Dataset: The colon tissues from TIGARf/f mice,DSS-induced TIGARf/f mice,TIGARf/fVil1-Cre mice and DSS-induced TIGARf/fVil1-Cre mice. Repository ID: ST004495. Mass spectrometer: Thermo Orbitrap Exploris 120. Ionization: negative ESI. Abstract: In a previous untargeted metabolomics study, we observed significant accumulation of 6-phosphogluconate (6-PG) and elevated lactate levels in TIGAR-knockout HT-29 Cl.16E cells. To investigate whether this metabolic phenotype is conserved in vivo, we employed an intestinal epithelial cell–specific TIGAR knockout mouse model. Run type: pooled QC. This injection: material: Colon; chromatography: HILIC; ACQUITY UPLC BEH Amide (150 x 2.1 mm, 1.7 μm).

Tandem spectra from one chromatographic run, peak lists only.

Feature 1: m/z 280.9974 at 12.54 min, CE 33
59.0138 4, 111.0487 4, 178.9847 10, 198.9919 8, 199.1705 3, 202.0788 100, 203.0867 36, 220.9377 4, 224.0908 3, 236.9404 3, 236.9709 4, 238.9496 29, 248.9702 4, 262.9865 7, 280.9973 84

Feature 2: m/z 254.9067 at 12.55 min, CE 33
154.9474 43, 172.9579 33, 176.9288 4, 183.1391 11, 194.9396 4, 202.0788 55, 203.0864 24, 254.9066 100

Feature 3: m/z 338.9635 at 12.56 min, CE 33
170.0043 4, 183.0122 100, 184.0196 5, 197.0278 5, 202.0788 33, 203.0862 14, 214.9141 7, 238.9508 18, 239.0746 2, 256.9090 6, 256.9611 37, 274.9726 2, 278.9433 37, 338.9635 16

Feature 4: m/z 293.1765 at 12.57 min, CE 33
71.0135 2, 96.9602 15, 192.1158 1, 202.0788 13, 203.0865 8, 214.9136 2, 220.1471 10, 221.1547 25, 221.1826 1, 232.9241 3, 236.1056 21, 274.8810 100, 275.8809 8, 293.1782 46

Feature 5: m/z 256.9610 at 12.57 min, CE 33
58.9031 4, 61.9882 5, 75.0665 4, 101.8742 3, 201.0687 5, 202.0567 7, 202.0788 86, 202.1031 5, 203.0863 34, 214.9142 7, 215.9135 22, 239.9266 2, 239.9503 100

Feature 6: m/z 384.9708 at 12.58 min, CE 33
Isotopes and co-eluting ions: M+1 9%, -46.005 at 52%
60.0718 4, 168.9892 100, 202.0788 73, 203.0862 41, 313.2162 4, 384.9720 10

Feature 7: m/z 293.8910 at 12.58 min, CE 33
71.0141 3, 96.9601 19, 101.1289 3, 201.0710 5, 202.0788 56, 203.0864 29, 220.1479 7, 221.1540 16, 222.1596 13, 236.1061 11, 237.1083 13, 275.8806 100, 275.9178 6, 293.8917 55

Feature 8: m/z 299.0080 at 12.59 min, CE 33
59.0141 5, 118.1026 5, 202.0788 100, 203.0862 45, 256.1297 5, 282.9944 8

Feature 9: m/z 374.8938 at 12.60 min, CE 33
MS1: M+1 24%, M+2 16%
61.9883 31, 64.0463 4, 71.0140 4, 119.9469 5, 120.0844 4, 146.9662 32, 176.9290 9, 194.9392 10, 202.0788 100, 203.0867 37, 221.1546 9, 236.1050 10, 255.2321 6, 274.8810 98, 274.9182 7, 276.9435 6, 292.8914 46, 293.1776 6, 296.8616 5, 314.8732 93, 314.9157 8, 332.8847 34, 374.8936 40

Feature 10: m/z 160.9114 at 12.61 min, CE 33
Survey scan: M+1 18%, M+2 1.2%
66.0097 4, 116.9285 19, 142.9248 5, 145.0270 5, 150.0267 3, 160.9114 100

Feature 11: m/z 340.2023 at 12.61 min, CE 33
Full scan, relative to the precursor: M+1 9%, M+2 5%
61.9883 9, 183.0120 17, 184.0150 14, 192.8459 1, 201.0708 2, 202.0788 31, 202.1030 1, 203.0864 17, 238.9505 1, 239.9501 4, 254.9059 3, 257.9618 5, 258.9576 1, 278.9427 2, 279.9429 8, 280.9426 1, 304.7617 1, 340.2025 100

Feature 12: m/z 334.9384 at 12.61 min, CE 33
59.0138 11, 77.9510 2, 79.9573 2, 96.9604 14, 96.9952 2, 202.0587 1, 202.0788 39, 202.1026 2, 203.0862 22, 206.0058 1, 254.8722 3, 254.9065 100, 255.2327 42, 274.8807 2, 278.9427 2, 318.8860 2

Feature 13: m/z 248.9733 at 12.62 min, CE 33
79.9577 4, 80.9650 5, 166.9838 6, 202.0788 97, 203.0863 41, 205.1595 93, 205.1838 5, 241.9633 3, 248.9730 100

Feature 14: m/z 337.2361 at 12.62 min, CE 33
59.0138 10, 61.9882 2, 62.0241 2, 79.9579 2, 96.9600 19, 146.9670 2, 154.0686 2, 194.9405 2, 201.0718 2, 202.0788 48, 203.0865 20, 225.1126 2, 254.9065 100, 255.2330 51, 255.9059 6, 274.8797 2, 278.9412 2, 318.8832 2, 337.2402 27

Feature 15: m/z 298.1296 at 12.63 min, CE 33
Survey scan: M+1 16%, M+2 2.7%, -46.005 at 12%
151.0768 8, 180.0657 3, 183.0128 4, 184.0156 4, 202.0788 100, 203.0868 58, 204.7645 4, 254.1427 6, 254.9064 13, 298.1316 94

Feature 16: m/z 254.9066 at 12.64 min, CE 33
154.9474 41, 172.9579 41, 183.1393 15, 194.9405 8, 202.0788 52, 203.0868 23, 254.9067 100

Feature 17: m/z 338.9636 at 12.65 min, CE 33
170.0046 3, 183.0123 100, 184.0199 4, 197.0272 5, 202.0788 29, 203.0867 14, 214.9139 4, 225.0589 2, 238.9508 13, 239.0749 2, 256.9068 6, 256.9610 27, 278.9431 32, 338.9636 12

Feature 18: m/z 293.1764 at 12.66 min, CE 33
71.0139 2, 96.9601 20, 177.0923 2, 192.1161 2, 202.0788 32, 203.0864 16, 205.1231 2, 214.9153 2, 220.1465 15, 221.1545 35, 232.9245 4, 236.1054 27, 256.8754 1, 274.8506 1, 274.8808 100, 275.8813 8, 293.1782 59

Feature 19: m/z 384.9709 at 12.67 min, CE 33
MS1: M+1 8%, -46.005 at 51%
87.0858 2, 168.9893 51, 201.0718 4, 202.0788 100, 202.1033 3, 203.0867 51, 234.8538 2, 313.2186 3, 384.9738 4

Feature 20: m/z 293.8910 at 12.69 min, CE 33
71.0140 4, 95.9524 3, 96.9601 22, 99.9950 3, 201.0720 4, 202.0788 100, 203.0867 53, 220.1473 7, 221.1542 19, 222.1581 15, 236.1059 13, 237.1091 12, 275.8804 71, 293.8915 43

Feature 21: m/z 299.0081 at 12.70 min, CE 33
202.0788 100, 203.0863 52, 224.7756 4, 282.9976 5

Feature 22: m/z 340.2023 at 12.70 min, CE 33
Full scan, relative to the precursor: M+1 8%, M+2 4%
61.9884 9, 86.0304 1, 183.0125 15, 184.0159 14, 198.0328 1, 202.0788 27, 203.0866 12, 239.9514 3, 254.9069 2, 257.9608 6, 278.9430 1, 279.9449 6, 308.8065 1, 340.2029 100

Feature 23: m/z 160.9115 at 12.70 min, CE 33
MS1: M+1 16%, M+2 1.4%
66.0099 4, 74.0074 2, 102.9467 2, 116.9285 12, 142.9249 4, 145.0265 7, 160.9115 100

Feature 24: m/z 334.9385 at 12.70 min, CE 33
59.0035 1, 59.0138 11, 96.9603 14, 122.9757 2, 176.9303 2, 202.0788 34, 203.0860 19, 254.9067 100, 255.2330 43, 274.8815 2

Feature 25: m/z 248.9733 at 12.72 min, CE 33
69.0081 3, 80.9651 5, 93.0346 5, 166.9840 7, 202.0788 78, 203.0866 38, 205.1364 6, 205.1599 84, 216.2096 3, 248.9734 100

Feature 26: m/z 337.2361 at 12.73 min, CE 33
59.0138 16, 61.9884 1, 79.9575 2, 87.8615 1, 96.9601 19, 120.0874 2, 183.0151 1, 183.7778 1, 199.2070 2, 202.0788 41, 203.0875 18, 241.2164 1, 254.8721 3, 254.9067 100, 255.2329 51, 255.9069 7, 276.9437 1, 318.8863 3, 337.2404 27

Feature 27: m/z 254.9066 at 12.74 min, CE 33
97.0661 5, 154.9474 50, 172.9580 42, 183.1390 16, 194.9398 8, 202.0788 74, 203.0868 40, 254.9068 100

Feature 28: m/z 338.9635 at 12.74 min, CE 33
170.0043 3, 183.0122 100, 184.0203 4, 197.0280 5, 202.0788 23, 203.0863 12, 214.9142 6, 225.0588 2, 238.9505 14, 239.0744 2, 256.9075 7, 256.9608 23, 278.9432 30, 338.9635 13

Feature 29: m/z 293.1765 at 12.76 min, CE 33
71.0137 4, 96.9602 23, 177.0918 1, 192.1154 2, 202.0788 27, 203.0869 11, 205.1239 2, 214.9139 1, 220.1470 17, 221.1548 36, 232.9246 4, 236.1055 33, 274.8810 100, 274.9121 2, 274.9362 1, 275.8814 8, 293.1782 69

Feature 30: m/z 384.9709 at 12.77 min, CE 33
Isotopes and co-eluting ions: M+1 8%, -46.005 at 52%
61.9880 3, 93.9257 3, 168.9891 72, 202.0788 100, 203.0862 54, 220.9746 4, 384.9741 7

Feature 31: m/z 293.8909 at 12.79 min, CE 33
79.9932 4, 84.1131 4, 95.9525 6, 96.9601 30, 112.0841 4, 181.2076 5, 184.8746 4, 202.0552 3, 202.0788 100, 203.0865 46, 220.1480 9, 221.1537 35, 222.1581 25, 236.1052 23, 237.1093 30, 272.2696 4, 275.8808 100, 293.8912 62

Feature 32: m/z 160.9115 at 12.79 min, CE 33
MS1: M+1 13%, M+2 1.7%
66.0098 4, 72.8775 2, 102.8821 2, 116.9284 12, 142.9254 3, 145.0267 2, 160.9114 100

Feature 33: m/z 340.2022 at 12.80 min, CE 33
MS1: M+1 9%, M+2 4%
61.9885 9, 79.1133 1, 183.0123 15, 184.0157 12, 202.0788 18, 203.0863 11, 239.9507 2, 254.9071 4, 257.9608 7, 258.9601 1, 279.9423 6, 333.0480 1, 340.2028 100

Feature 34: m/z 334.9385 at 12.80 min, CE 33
59.0138 12, 79.9574 2, 88.8756 1, 96.9601 14, 154.9485 1, 159.1097 1, 201.0695 2, 202.0788 34, 203.0869 15, 236.8982 2, 254.8567 2, 254.8714 3, 254.9066 100, 254.9422 2, 255.1993 3, 255.2328 47, 272.9218 1, 318.8869 2

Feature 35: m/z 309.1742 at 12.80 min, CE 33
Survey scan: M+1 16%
59.0138 3, 79.9576 5, 96.9601 39, 122.9759 2, 179.1086 2, 202.0788 55, 203.0863 28, 227.2019 11, 285.2659 2, 309.1740 100

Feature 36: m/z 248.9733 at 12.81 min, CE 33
58.0019 3, 61.9884 4, 93.0350 3, 154.9734 3, 159.8915 3, 166.9837 3, 185.1773 3, 202.0788 61, 203.0867 27, 205.1599 77, 205.1841 4, 248.9735 100

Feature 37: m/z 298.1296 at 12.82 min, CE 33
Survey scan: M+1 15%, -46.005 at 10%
151.0769 9, 180.0672 5, 183.0125 6, 201.0735 3, 202.0788 82, 203.0868 45, 210.1348 4, 254.1401 6, 254.9063 15, 257.0306 4, 298.1313 100

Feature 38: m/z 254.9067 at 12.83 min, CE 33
154.9473 49, 172.9578 41, 183.1392 18, 194.9398 7, 202.0788 65, 203.0861 37, 254.9066 100

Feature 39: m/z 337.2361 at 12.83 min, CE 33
59.0138 12, 79.9575 2, 96.9603 18, 154.9483 2, 178.9633 1, 202.0788 46, 203.0867 21, 254.9068 100, 255.2331 56, 255.9073 5, 337.2396 32

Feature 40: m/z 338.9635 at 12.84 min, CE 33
170.0049 4, 183.0122 100, 184.0193 4, 197.0278 6, 202.0788 25, 203.0866 12, 214.9141 6, 238.9503 13, 239.0747 2, 256.9069 7, 256.9610 24, 278.9432 28, 311.2367 2, 338.9630 10
